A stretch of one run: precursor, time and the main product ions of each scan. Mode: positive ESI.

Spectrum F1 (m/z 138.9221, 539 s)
 mass/charge     Relative
      62.928          100
      64.927           44
      65.038            5
      69.069            4
      70.065            7
      71.928            4
      72.936            7
      73.028            6
      77.038           10
      79.054            6
      80.051            5
      84.081            4
      84.959            9
      87.044            6
      89.059           12
      90.976            4
      91.054           10
     133.084            4

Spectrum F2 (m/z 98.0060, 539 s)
 mass/charge     Relative
      62.928          100
      64.926           44
      65.038            4
      67.053            6
      70.064            6
      71.928            4
      72.936            9
      73.028            5
      77.037            8
      80.051            3
      81.068            3
      84.959           10
      87.044            6
      89.059           17
      90.975            4
      91.055            6
      93.069            4
      95.084            5

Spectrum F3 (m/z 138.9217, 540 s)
 mass/charge     Relative
      62.928          100
      64.927           38
      65.037            5
      67.053            4
      71.928            4
      72.936           11
      73.027            4
      77.038           11
      79.054            6
      80.050            4
      81.067            5
      84.959           11
      87.044            4
      89.058            9
      91.054            7
     109.100            4

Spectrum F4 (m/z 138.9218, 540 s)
 mass/charge     Relative
      62.928          100
      64.927           44
      65.039            4
      67.053            5
      70.066            7
      72.936           11
      73.028           10
      77.038           15
      79.052            5
      80.052            5
      81.069            6
      84.959           12
      87.044            4
      89.059           13
      90.976            5
      91.054            8
      95.085            4
     106.065            4

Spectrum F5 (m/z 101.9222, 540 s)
 mass/charge     Relative
      62.928          100
      64.927           38
      65.038            4
      67.054            4
      67.934            5
      70.064            6
      71.928            4
      72.937            9
      73.027            4
      77.038           12
      79.054            9
      81.070            4
      84.079            4
      84.959            8
      87.043            5
      89.059           12
      90.975            4
      91.053           10

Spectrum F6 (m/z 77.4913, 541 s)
 mass/charge     Relative
      62.928          100
      64.927           48
      67.052            4
      69.071            4
      70.064            5
      71.049            4
      71.929            5
      72.937           12
      73.028            5

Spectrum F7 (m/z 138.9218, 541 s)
 mass/charge     Relative
      62.929          100
      64.927           37
      65.037            3
      67.054            6
      70.065            5
      71.928            6
      72.937            9
      73.029            4
      77.038           12
      79.053            6
      84.959            8
      89.059            7
      90.976            3
      91.055            3
      93.067            3
      94.064            3
     107.049            3
     133.084            4

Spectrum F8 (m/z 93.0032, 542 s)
 mass/charge     Relative
      62.929          100
      64.926           46
      65.037            3
      67.054            4
      67.934            6
      68.048            3
      71.048            3
      72.936           10
      73.027            4
      77.038           13
      79.054            3
      80.050            3
      84.959            7
      87.043            4
      89.059           10
      90.975            5
      91.053            5

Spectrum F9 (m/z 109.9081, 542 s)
 mass/charge     Relative
      62.928          100
      64.927           33
      65.038            5
      67.053            5
      69.070            4
      70.065            5
      71.047            7
      72.936            9
      73.028            7
      77.037            8
      79.053            8
      81.069            4
      84.959           10
      87.043            6
      89.060           13
      90.977            5
      91.054            5

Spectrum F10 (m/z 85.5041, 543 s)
 mass/charge     Relative
      62.928          100
      64.927           35
      69.069            4
      71.049            5
      71.929            4
      72.936           12
      73.028            5
      77.038           12
      79.054            8
      81.068            7
      83.048            4

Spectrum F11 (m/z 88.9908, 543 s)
 mass/charge     Relative
      62.929          100
      64.926           40
      67.053            5
      67.934            3
      71.050            5
      71.928            7
      72.937           11
      77.038           15
      78.041            3
      79.054            6
      80.047            5
      84.960            7
      87.043            4

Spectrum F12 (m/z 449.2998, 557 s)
 mass/charge     Relative
      62.928          100
      64.926           37
      65.039            4
      71.928            4
      72.937            7
      77.039           12
      79.054            4
      80.051            4
      90.976            8

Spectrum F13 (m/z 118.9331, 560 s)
 mass/charge     Relative
      62.928          100
      64.927           52
      72.936            8
      77.038           14
      79.054            5
      90.975            9
      91.051            5

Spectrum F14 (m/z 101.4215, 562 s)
 mass/charge     Relative
      62.928          100
      64.926           45
      72.936           12
      77.038           12
      79.053            4
      84.959            5
      90.977           10
      91.053            7

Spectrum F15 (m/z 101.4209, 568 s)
 mass/charge     Relative
      62.928          100
      64.927           44
      71.928            5
      72.936            5
      73.028            5
      77.038           14
      79.053            5
      89.058            5
      90.976            8
      91.054            5

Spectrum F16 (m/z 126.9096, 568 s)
 mass/charge     Relative
      62.923          100
      64.921           45
      65.033            6
      70.059            5
      71.923            4
      72.932            6
      77.032           12
      79.046            5
      84.952            6
      90.969            7

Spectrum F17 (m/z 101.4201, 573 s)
 mass/charge     Relative
      62.928          100
      64.927           42
      67.055            4
      71.928            4
      72.935            5
      77.037           13
      79.053            8
      84.958            5
      90.977            6
      91.053            8

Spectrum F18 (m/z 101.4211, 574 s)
 mass/charge     Relative
      62.928          100
      64.927           34
      67.053            5
      72.936            8
      77.038           17
      90.976            5
      91.053            5

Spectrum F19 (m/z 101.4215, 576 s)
 mass/charge     Relative
      62.928          100
      64.927           43
      65.039            6
      67.053            5
      72.936            6
      77.038           14
      79.054            9
      90.975           11
      91.053            6

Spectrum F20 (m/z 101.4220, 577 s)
 mass/charge     Relative
      62.928          100
      64.926           37
      72.936            4
      77.038           13
      79.052            6
      81.068            4
      90.976            7
      91.054            9

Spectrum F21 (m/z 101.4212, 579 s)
 mass/charge     Relative
      62.928          100
      64.926           45
      65.038            6
      67.053            5
      70.065            4
      77.038           20
      79.053            5
      84.959            6
      90.976            7
      91.054            5

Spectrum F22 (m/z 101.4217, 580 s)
 mass/charge     Relative
      62.928          100
      64.927           47
      65.038            6
      72.937            6
      77.038           13
      79.053            6
      81.068            5
      90.976            6
      91.053           10

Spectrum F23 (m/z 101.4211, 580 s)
 mass/charge     Relative
      62.928          100
      64.927           45
      64.976            5
      77.038           15
      79.054            6
      84.959            6
      90.976           10
      91.054            5

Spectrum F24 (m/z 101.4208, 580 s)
 mass/charge     Relative
      62.928          100
      64.927           47
      67.933            6
      70.065            5
      72.936            8
      77.039           13
      79.054            7
      89.059            5
      90.976            7
      91.053            7

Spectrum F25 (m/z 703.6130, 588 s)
 mass/charge     Relative
      62.929          100
      64.926           39
      65.038            7
      77.038           14
      79.054            5
      90.975           10
      91.053            9
     158.962            5
     190.910            5

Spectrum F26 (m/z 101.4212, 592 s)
 mass/charge     Relative
      62.928          100
      64.927           46
      65.037            8
      67.054            6
      72.937            6
      77.037           17
      79.054            9
      89.059            5
      90.977            7

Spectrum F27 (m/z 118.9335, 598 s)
 mass/charge     Relative
      62.929          100
      64.927           45
      65.038            6
      67.053            8
      77.037           14
      79.052            8
      80.947            5
      81.069            5
      89.059            5
      90.976            6
      91.054            5
      95.083            5

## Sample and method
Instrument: 6540 Q-TOF LC/MS
Preparation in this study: Purified toxin standards analysed by reverse-phase LC-MS/MS on an Agilent 6540 Q-TOF.
Material: azaspiracid AZA-10
Run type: standard
Data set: MetaboLights MTBLS599 - GNPS Marine toxins spectral database for dereplication purpose
MassIVE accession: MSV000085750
